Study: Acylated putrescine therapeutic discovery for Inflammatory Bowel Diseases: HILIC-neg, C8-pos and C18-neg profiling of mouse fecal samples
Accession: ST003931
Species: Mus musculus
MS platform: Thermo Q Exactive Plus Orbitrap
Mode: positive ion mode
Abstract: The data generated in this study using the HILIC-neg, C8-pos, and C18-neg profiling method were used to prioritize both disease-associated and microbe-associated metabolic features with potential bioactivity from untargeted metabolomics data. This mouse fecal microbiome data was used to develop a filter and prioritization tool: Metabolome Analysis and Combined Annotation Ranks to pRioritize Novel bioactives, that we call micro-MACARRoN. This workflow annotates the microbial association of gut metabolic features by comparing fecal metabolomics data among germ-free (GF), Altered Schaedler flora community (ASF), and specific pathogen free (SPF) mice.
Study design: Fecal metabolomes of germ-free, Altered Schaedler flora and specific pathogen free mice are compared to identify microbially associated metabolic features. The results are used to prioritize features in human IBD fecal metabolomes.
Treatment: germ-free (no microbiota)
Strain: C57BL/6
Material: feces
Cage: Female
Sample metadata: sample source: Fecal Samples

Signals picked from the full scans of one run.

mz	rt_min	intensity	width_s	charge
568.314	3.11	3.8e5	4	1
448.208	3.12	2.4e5	4	1
901.365	3.13	9.3e5	4	1
488.253	3.13	9.7e5	5	1
455.218	3.13	4.7e5	3	1
477.200	3.13	3.7e5	4	1
671.259	3.13	3.0e5	3	1
879.383	3.13	2.6e5	4	1
563.249	3.13	2.6e5	5	1
272.090	3.14	3.0e5	4	1
410.254	3.14	2.7e5	3	1
621.314	3.16	9.6e5	5	1
339.142	3.16	4.3e5	6	-
334.186	3.17	9.4e5	7	1
414.270	3.17	4.7e5	5	1
392.229	3.17	2.5e5	7	-
477.271	3.18	4.9e5	4	1
606.259	3.19	7.9e5	3	1
227.125	3.19	2.8e5	6	-
546.261	3.20	1.0e6	3	1
666.280	3.20	2.5e5	3	1
598.253	3.21	4.2e5	3	1
458.297	3.22	5.1e5	5	1
614.287	3.22	4.1e5	5	-
320.280	3.22	3.1e5	4	1
323.207	3.22	1.0e6	6	-
567.283	3.22	1.0e6	7	1
377.280	3.22	4.3e5	6	1
345.189	3.22	2.4e5	6	-
392.218	3.23	8.0e5	3	1
897.344	3.23	3.2e5	3	1
380.218	3.24	3.0e5	3	1
560.329	3.24	8.3e5	5	1
505.266	3.24	5.0e5	4	1
340.234	3.24	4.7e5	6	1
398.239	3.25	3.1e5	5	1
629.279	3.25	2.6e5	3	1
502.323	3.26	4.0e5	4	-
637.217	3.26	3.1e5	4	1
531.311	3.27	3.5e5	3	-
546.350	3.28	2.7e5	5	-
519.282	3.28	2.6e5	4	1
496.274	3.28	2.2e5	4	1
327.142	3.28	4.4e5	9	1
277.129	3.28	3.6e5	5	-
238.142	3.28	3.4e5	4	-
367.210	3.28	2.7e5	15	-
532.296	3.29	7.8e5	3	1
426.203	3.29	4.8e5	3	1
442.266	3.29	4.0e5	4	1
384.260	3.30	3.5e5	5	1
440.195	3.30	2.8e5	3	2
507.275	3.30	2.6e5	3	1
254.173	3.31	6.0e5	5	1
490.338	3.31	3.9e5	2	1
442.198	3.31	3.2e5	3	1
252.157	3.31	4.9e5	11	1
336.202	3.31	2.4e5	11	-
546.295	3.33	4.6e5	5	1
261.110	3.33	3.2e5	8	-
695.380	3.33	2.3e5	7	1
428.286	3.35	9.6e5	4	1
549.138	3.35	4.0e5	6	1
538.232	3.35	3.8e5	3	1
476.359	3.35	3.1e5	3	1
516.251	3.35	3.0e5	3	1
531.282	3.35	2.9e5	3	-
651.361	3.36	1.2e6	5	1
632.350	3.36	2.5e5	5	-
704.352	3.37	4.5e5	3	1
567.319	3.37	9.9e5	4	1
472.313	3.38	1.1e6	4	1
561.292	3.38	4.0e5	3	1
686.341	3.38	3.6e5	3	1
412.255	3.38	2.7e5	7	-
238.178	3.38	2.6e5	10	-
584.309	3.39	3.1e5	6	1
334.296	3.39	2.3e5	3	1
398.255	3.39	2.4e5	8	1
516.339	3.40	7.4e5	4	-
635.201	3.40	3.9e5	2	1
597.289	3.40	3.7e5	3	1
547.313	3.40	3.1e5	4	1
618.371	3.41	6.8e5	4	1
529.296	3.41	5.6e5	3	1
585.231	3.41	3.8e5	3	1
512.269	3.41	2.8e5	3	-
446.289	3.41	2.4e5	3	1
573.293	3.43	6.3e5	3	1
560.365	3.43	5.1e5	4	1
604.335	3.43	4.3e5	4	1
595.275	3.43	2.4e5	3	1
603.304	3.43	1.3e6	3	1
625.285	3.43	6.3e5	2	1
662.203	3.43	2.2e5	3	-
618.239	3.44	8.3e5	3	1
610.372	3.44	2.7e5	3	1
651.230	3.44	2.9e5	3	1
656.186	3.44	2.3e5	3	1
438.286	3.44	9.8e5	3	-
456.281	3.44	7.9e5	4	1
561.327	3.44	3.5e5	4	1
599.345	3.44	3.0e5	3	1
542.252	3.44	2.4e5	3	1
403.231	3.45	6.8e5	4	1
531.311	3.45	4.4e5	5	1
604.391	3.45	2.6e5	4	1
580.351	3.46	4.0e5	3	1
596.345	3.46	9.5e5	4	1
533.238	3.46	6.5e5	3	1
533.272	3.46	3.5e5	3	1
553.339	3.47	6.2e5	6	1
500.308	3.47	2.9e5	3	-
621.364	3.48	8.8e5	3	1
230.175	3.48	4.4e5	3	1
589.264	3.48	2.5e5	7	1
607.275	3.48	1.3e6	3	1
417.332	3.48	3.2e5	2	1
442.302	3.49	1.2e6	3	1
560.263	3.49	9.3e5	3	1
462.268	3.49	8.5e5	3	1
410.221	3.49	5.5e5	5	1
497.306	3.49	3.1e5	3	1
1031.592	3.49	3.1e5	2	1
515.315	3.49	2.6e5	4	1
622.234	3.49	2.5e5	3	1
673.342	3.49	2.3e5	6	-
496.274	3.49	2.3e5	5	1
577.264	3.49	7.2e5	3	1
554.246	3.49	5.2e5	3	1
509.357	3.49	2.7e5	3	-
555.282	3.50	1.1e6	6	1
428.210	3.50	2.7e5	2	-
268.188	3.51	8.9e5	5	1
396.273	3.51	2.8e5	5	-
267.176	3.51	7.6e5	7	-
261.110	3.51	2.6e5	4	-
312.216	3.51	2.3e5	18	-
530.354	3.53	1.3e6	4	1
567.282	3.53	1.1e6	7	1
538.303	3.53	8.6e5	3	1
238.178	3.53	3.4e5	3	1
251.181	3.54	3.0e5	5	-
543.281	3.54	5.9e5	3	1
454.302	3.54	3.4e5	4	1
574.380	3.55	8.7e5	3	1
523.255	3.55	5.6e5	4	1
470.297	3.55	5.0e5	6	-
501.271	3.55	4.4e5	4	1
496.304	3.55	4.2e5	8	-
279.094	3.55	2.8e5	5	1
362.218	3.55	5.3e5	14	1
676.413	3.55	4.1e5	4	1
500.249	3.56	8.4e5	3	1
314.233	3.56	5.5e5	5	1
557.297	3.56	3.9e5	3	1
618.407	3.57	5.3e5	3	1
488.250	3.57	2.6e5	3	1
246.243	3.57	5.8e5	3	1
532.295	3.57	8.9e5	3	1
535.306	3.57	4.3e5	2	1
633.350	3.57	3.5e5	6	-
549.322	3.58	6.8e5	3	1
298.199	3.58	6.5e5	5	1
427.267	3.58	5.7e5	6	1
460.291	3.58	4.5e5	9	1
254.173	3.58	3.2e5	3	-
241.141	3.58	3.1e5	5	-
295.191	3.58	3.1e5	4	-
232.191	3.58	3.0e5	3	-
705.350	3.58	2.6e5	3	1
603.303	3.58	4.0e5	3	1
662.433	3.58	2.9e5	3	1
484.364	3.58	2.7e5	3	1
225.197	3.58	2.3e5	3	-
537.271	3.59	4.7e5	3	-
413.305	3.59	3.4e5	3	1
480.258	3.59	2.5e5	2	1
326.233	3.60	1.3e6	3	1
514.323	3.60	4.9e5	3	1
308.222	3.60	3.6e5	3	1
458.275	3.60	3.1e5	3	1
375.265	3.60	2.7e5	3	1
386.254	3.60	1.1e6	5	1
393.275	3.61	4.3e5	3	1
415.257	3.61	2.8e5	2	-
439.291	3.61	8.0e5	4	-
461.273	3.61	6.4e5	4	-
358.259	3.61	4.2e5	4	-
369.226	3.61	3.5e5	5	-
527.285	3.61	3.0e5	3	-
311.222	3.61	3.4e5	6	1
514.266	3.61	3.0e5	3	-
384.275	3.62	9.7e5	5	1
347.243	3.62	2.7e5	3	-
359.270	3.62	5.6e5	3	1
378.264	3.62	3.0e5	2	1
240.196	3.63	7.7e5	9	1
597.288	3.63	7.5e5	3	1
423.320	3.63	3.8e5	7	-
